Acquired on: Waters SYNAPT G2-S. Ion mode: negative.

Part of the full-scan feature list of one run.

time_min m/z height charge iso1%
11.33 257.846 5.3e2 - -
11.33 196.869 3.6e2 - -
11.33 281.248 3.3e2 - -
11.33 415.318 3.2e2 - -
11.33 572.353 3.0e2 - -
11.35 267.144 4.7e2 - -
11.35 355.157 3.4e2 - -
11.35 308.096 3.0e2 - -
11.35 89.024 2.9e2 - -
11.35 561.144 2.8e2 - -
11.35 645.536 2.7e2 - -
11.35 875.700 2.6e2 - -
11.35 695.542 2.5e2 - -
11.35 692.538 2.5e2 - -
11.35 258.847 2.4e2 - -
11.35 251.052 2.1e2 - -
11.35 492.325 1.3e2 - -
11.38 279.613 2.1e2 - -
11.38 409.257 2.0e2 - -
11.38 146.983 1.8e2 - -
11.38 335.187 1.2e2 - -
11.39 365.234 7.9e2 - -
11.39 409.242 5.5e2 1 26
11.39 154.948 5.3e2 - -
11.39 309.189 4.0e2 - -
11.39 254.851 3.7e2 - -
11.39 97.934 3.3e2 - -
11.39 367.215 3.2e2 - -
11.39 249.117 1.7e2 - -
11.39 129.976 1.4e2 - -
11.41 443.304 4.7e2 - -
11.41 255.196 4.1e2 - -
11.41 295.176 3.4e2 - -
11.41 238.931 3.1e2 - -
11.41 378.752 3.1e2 - -
11.41 215.129 2.6e2 - -
11.41 513.308 1.7e2 - -
11.41 198.866 1.4e2 - -
11.43 232.926 4.5e2 - -
11.43 712.035 3.3e2 - -
11.43 305.195 3.3e2 - -
11.43 457.181 2.8e2 - -
11.43 254.906 2.6e2 - -
11.43 269.211 2.5e2 - -
11.43 413.305 2.2e2 - -
11.43 441.250 1.7e2 - -
11.43 323.104 1.3e2 - -
11.45 301.216 6.0e2 - -
11.45 429.285 3.6e2 - -
11.45 423.223 3.3e2 - -
11.45 330.914 2.6e2 - -
11.45 911.654 2.4e2 - -
11.45 475.197 2.4e2 - -
11.45 481.426 2.4e2 - -
11.45 593.329 2.4e2 - -
11.45 119.947 1.8e2 - -
11.45 237.034 1.5e2 - -
11.46 425.361 4.3e2 - -
11.46 181.003 2.6e2 - -
11.46 551.245 1.7e2 - -
11.48 369.302 4.2e2 - -
11.48 118.933 3.6e2 - -
11.48 144.924 3.5e2 - -
11.48 910.676 3.3e2 - -
11.48 541.333 2.9e2 - -
11.48 282.029 2.8e2 - -
11.48 912.674 2.6e2 - -
11.48 119.995 2.6e2 - -
11.48 334.845 2.6e2 - -
11.48 489.213 2.2e2 - -
11.48 391.282 2.1e2 - -
11.50 341.196 3.2e2 - -
11.50 921.713 3.2e2 - -
11.50 491.339 3.2e2 - -
11.50 353.342 2.9e2 - -
11.50 167.033 2.9e2 - -
11.50 277.067 2.4e2 - -
11.50 351.180 1.7e2 - -
11.50 184.916 1.4e2 - -
11.51 873.698 5.0e2 1 49
11.51 375.183 2.8e2 - -
11.51 201.113 2.4e2 - -
11.51 178.903 1.6e2 - -
11.51 653.495 1.6e2 - -
11.53 235.100 5.3e2 - -
11.53 323.191 4.3e2 - -
11.53 599.380 4.0e2 - -
11.53 363.193 3.8e2 - -
11.53 484.197 3.2e2 - -
11.53 313.239 2.4e2 - -
11.53 805.617 1.9e2 - -
11.56 911.676 4.3e2 - -
11.56 691.532 3.9e2 - -
11.56 405.181 3.5e2 - -
11.56 238.012 2.1e2 - -
11.56 407.179 1.8e2 - -
11.56 541.153 1.8e2 - -
11.56 84.939 1.4e2 - -
11.58 325.310 5.2e2 - -
11.58 284.267 4.8e2 - -
